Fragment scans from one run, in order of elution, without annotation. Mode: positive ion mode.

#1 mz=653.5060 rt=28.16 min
541.471;384,597.472;1000

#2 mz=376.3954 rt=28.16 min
57.015;268,81.056;247,83.049;427,95.071;625,123.041;304,133.070;335,135.121;398,147.105;1000,149.156;440,161.108;538,175.104;241,189.198;204,215.275;219,229.196;577,240.257;273,243.242;291,284.938;207,294.333;425

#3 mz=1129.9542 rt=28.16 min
181.018;122,183.927;320,265.313;79,276.238;98,280.259;130,300.839;94,470.226;72,474.709;218,563.587;461,589.550;1000,633.208;146,746.573;166,750.265;112,967.903;247,997.939;82,1016.684;84,1088.249;189,1129.968;869

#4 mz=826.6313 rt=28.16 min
86.102;86,146.934;45,184.081;1000,185.132;127,645.516;202,769.526;78

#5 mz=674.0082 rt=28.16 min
184.077;169,314.218;276,353.708;319,354.916;211,368.790;235,381.945;208,396.696;161,397.114;214,423.753;1000,424.805;305,438.663;181,465.811;679,466.203;253,480.850;257,508.045;780,522.994;702,549.943;942,581.940;180

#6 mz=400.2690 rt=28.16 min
54.939;197,57.000;859,71.008;287,85.047;235,88.101;696,111.067;423,112.094;258,147.106;199,199.052;311,200.106;301,211.091;202,221.175;264,239.000;263,249.205;534,267.028;406,277.107;1000,295.163;388,340.236;229

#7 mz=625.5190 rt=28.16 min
81.063;266,91.007;266,95.080;336,148.978;296,221.125;455,223.148;309,225.066;531,226.060;277,227.082;290,239.042;830,240.009;265,241.127;387,295.155;264,297.052;394,339.323;1000,340.282;792,514.380;423,570.544;544

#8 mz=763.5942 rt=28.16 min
86.102;58,184.086;1000,185.040;355,186.038;273,187.056;44

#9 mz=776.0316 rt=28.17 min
86.083;77,184.072;1000,185.110;420,186.076;229,314.335;73,315.343;280,316.341;274,399.813;44,426.766;94,441.815;44,468.967;86,483.939;48,510.989;131,514.771;63,542.871;75,578.939;107,606.087;62,716.016;78

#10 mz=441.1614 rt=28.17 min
56.934;51,71.058;50,83.060;46,95.095;56,99.027;1000,111.025;72,122.996;48,159.009;140,181.036;68,265.201;92,269.209;47,328.089;98,329.107;150,352.081;340,357.167;46,381.309;137,384.101;70,385.232;271

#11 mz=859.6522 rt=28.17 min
86.123;101,184.133;1000,185.039;377,186.054;189,676.592;113,800.649;50

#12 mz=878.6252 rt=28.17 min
146.948;204,184.111;196,185.008;41,186.014;51,333.302;73,389.339;71,673.628;86,695.611;1000,819.586;371,878.628;142

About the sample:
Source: Homo sapiens
Instrument: Orbitrap Eclipse
Study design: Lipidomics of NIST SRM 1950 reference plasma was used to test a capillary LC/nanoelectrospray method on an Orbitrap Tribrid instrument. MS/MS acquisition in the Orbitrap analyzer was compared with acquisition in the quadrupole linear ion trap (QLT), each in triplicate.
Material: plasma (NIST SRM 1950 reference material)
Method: MS/MS in quadrupole linear ion trap
Dataset: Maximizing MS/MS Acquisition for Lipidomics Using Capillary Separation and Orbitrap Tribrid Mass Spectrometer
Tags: lipidomics, nanoLC, tribrid instrument
